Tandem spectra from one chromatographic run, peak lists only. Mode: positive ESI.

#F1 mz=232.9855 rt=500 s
<masses>96.9100 104.9980 152.9660 204.9961 215.0000 56.9660 175.1560 191.0970 177.0910 133.0070</masses>
<heights>100 91 67 62 61 53 51 47 44 36</heights>

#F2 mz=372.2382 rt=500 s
<masses>176.0650 216.1440 158.1140 286.0421 143.0000 148.0260 102.0480 202.0900 129.0610 73.0530</masses>
<heights>100 40 24 23 20 16 16 16 15 15</heights>

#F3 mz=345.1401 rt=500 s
<masses>222.0170 345.1400 204.0090 80.9570 82.9501 90.9380 102.0080 286.9650 188.9850 123.0551</masses>
<heights>100 83 32 15 9 8 6 6 4 4</heights>

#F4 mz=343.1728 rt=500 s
<masses>80.9790 202.0910 220.0511 90.9860 123.1370 143.1230 216.9680 102.0641 162.9430 144.9881</masses>
<heights>100 57 39 37 33 29 16 15 14 14</heights>

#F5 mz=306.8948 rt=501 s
<masses>248.9821 170.9970 90.9591 191.0990 121.0190 80.9980 213.0390 289.1090 166.0061 164.9651</masses>
<heights>100 90 83 55 52 51 34 24 19 19</heights>

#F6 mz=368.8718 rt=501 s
<masses>299.0570 148.9931 167.0231 327.0780 232.8650 300.9600 281.0360 90.9961 96.9181 310.9210</masses>
<heights>100 97 84 26 21 21 21 14 13 11</heights>

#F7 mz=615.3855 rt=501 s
<masses>216.1221 401.2940 123.1381 515.2810 102.0580 371.2151 200.1201 246.1371 357.1650 184.0631</masses>
<heights>100 80 51 33 30 29 24 23 21 16</heights>

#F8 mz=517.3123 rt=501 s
<masses>102.1101 239.1130 123.0540 449.2921 220.9420 257.1620 200.1741 224.9820 80.9910 385.2900</masses>
<heights>100 71 65 64 55 43 43 39 34 32</heights>

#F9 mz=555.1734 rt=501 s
<masses>240.9520 298.2401 123.0350 216.1931 230.9870 80.9180 216.9590 299.0550 361.1121 487.1261</masses>
<heights>100 89 73 70 57 46 40 38 38 37</heights>

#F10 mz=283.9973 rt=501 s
<masses>80.9110 90.9870 148.9280 84.0780 217.0040 268.9850 99.0890 158.9841 123.0911 142.0251</masses>
<heights>100 31 10 8 7 7 6 6 6 5</heights>

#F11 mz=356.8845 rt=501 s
<masses>220.9720 90.9761 143.0410 80.9720 216.0381 123.0831 298.9870 288.9911 202.0730 250.0760</masses>
<heights>100 92 67 64 60 46 41 33 32 29</heights>

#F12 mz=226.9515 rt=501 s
<masses>100.0650 69.0640 114.0460 88.0491 142.0000 115.1371 90.9530 151.0900 169.0291 211.1450</masses>
<heights>100 14 12 9 8 7 7 6 6 6</heights>

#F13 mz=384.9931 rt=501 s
<masses>225.0560 102.0960 239.0150 221.0600 334.6660 123.1330 81.0040 249.0081 202.0891 299.0670</masses>
<heights>100 60 42 35 30 29 26 26 25 25</heights>

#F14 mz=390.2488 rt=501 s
<masses>102.0910 290.1820 123.1590 246.1150 188.9940 202.0790 249.0000 80.9880 184.1351 355.0481</masses>
<heights>100 81 68 45 37 35 32 31 28 25</heights>

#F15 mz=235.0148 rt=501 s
<masses>56.9451 179.0990 123.0830 86.0191 102.0370 217.1920 95.0520 80.9930 99.0360 174.9810</masses>
<heights>100 95 17 14 14 10 9 9 8 8</heights>

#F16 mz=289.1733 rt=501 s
<masses>90.9550 148.0381 166.0430 168.9220 220.8910 104.9430 80.9541 87.9771 162.9690 98.9410</masses>
<heights>100 52 37 15 15 11 10 8 6 6</heights>

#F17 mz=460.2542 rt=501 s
<masses>216.1180 246.0970 360.1260 123.0920 102.0870 158.9971 320.1390 215.7510 144.9870 224.9651</masses>
<heights>100 87 37 37 19 17 12 7 6 6</heights>

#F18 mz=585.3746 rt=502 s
<masses>284.1440 216.0900 102.0180 202.0760 184.1680 371.2101 123.0920 385.2000 485.2610 84.0570</masses>
<heights>100 91 77 72 72 60 46 35 33 18</heights>

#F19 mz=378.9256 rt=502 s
<masses>80.9520 83.0150 143.0351 134.9700 242.8831 202.1160 198.8841 310.8750 184.9230 260.1090</masses>
<heights>100 50 30 28 27 21 19 18 17 16</heights>

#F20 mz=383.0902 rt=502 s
<masses>202.9821 80.9470 242.0070 135.0000 322.9611 82.9560 266.9211 342.8010 216.0240 324.8170</masses>
<heights>100 23 22 14 12 12 9 9 9 8</heights>

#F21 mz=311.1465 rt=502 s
<masses>238.9940 221.0661 225.0051 91.0351 242.9010 175.0150 230.9350 73.0290 134.9671 226.9980</masses>
<heights>100 79 39 20 18 17 16 16 15 8</heights>

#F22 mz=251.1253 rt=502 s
<masses>58.9751 134.9890 148.9720 98.9130 191.0081 80.9200 233.1500 56.9880 95.0321 119.9930</masses>
<heights>100 28 27 22 19 15 13 12 11 10</heights>

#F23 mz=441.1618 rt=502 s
<masses>99.0161 352.1241 80.9230 140.0600 184.1160 382.9600 123.0560 304.7080 135.0070 381.0690</masses>
<heights>100 36 33 20 19 18 17 15 15 14</heights>

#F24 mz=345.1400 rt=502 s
<masses>102.1340 246.1711 123.1440 206.0661 144.9980 222.0020 189.0730 209.9590 81.0180 223.0470</masses>
<heights>100 75 26 18 12 9 8 8 8 7</heights>

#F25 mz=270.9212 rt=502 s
<masses>134.9630 104.9960 144.9440 220.9620 203.0531 228.9950 117.0100 123.1120 243.0640 90.8941</masses>
<heights>100 60 12 10 10 10 10 9 9 9</heights>

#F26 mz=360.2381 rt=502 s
<masses>216.1530 99.0540 159.0531 260.1790 176.0480 163.0890 142.0491 80.9600 84.0531 100.0090</masses>
<heights>100 80 79 49 45 30 30 20 19 18</heights>

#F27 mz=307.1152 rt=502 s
<masses>249.0300 170.9320 90.9700 191.0000 121.0910 80.9230 168.9510 186.9350 246.9830 166.0750</masses>
<heights>100 79 78 52 49 48 24 23 22 21</heights>

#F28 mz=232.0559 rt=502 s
<masses>204.0190 90.9790 206.0990 86.0680 175.9030 194.0700 100.0890 85.0621 222.0540 99.0681</masses>
<heights>100 45 33 31 29 23 23 20 19 18</heights>

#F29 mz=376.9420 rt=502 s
<masses>80.8891 90.9970 105.0001 135.0250 172.8900 82.8900 203.0140 258.8600 123.0560 158.9170</masses>
<heights>100 34 30 26 18 15 15 15 14 13</heights>

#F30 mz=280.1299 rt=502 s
<masses>224.0820 148.9600 150.0410 80.9060 58.0101 141.9681 100.1270 171.2110 222.0811 202.0480</masses>
<heights>100 50 42 26 15 15 14 13 12 8</heights>

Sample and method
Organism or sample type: Homo sapiens
Acquired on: Orbitrap Eclipse
Sample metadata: material: plasma (NIST SRM 1950 reference material); method: MS/MS in quadrupole linear ion trap
Data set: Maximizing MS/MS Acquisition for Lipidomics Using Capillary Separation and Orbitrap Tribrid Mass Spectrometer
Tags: lipidomics, nanoLC, tribrid instrument
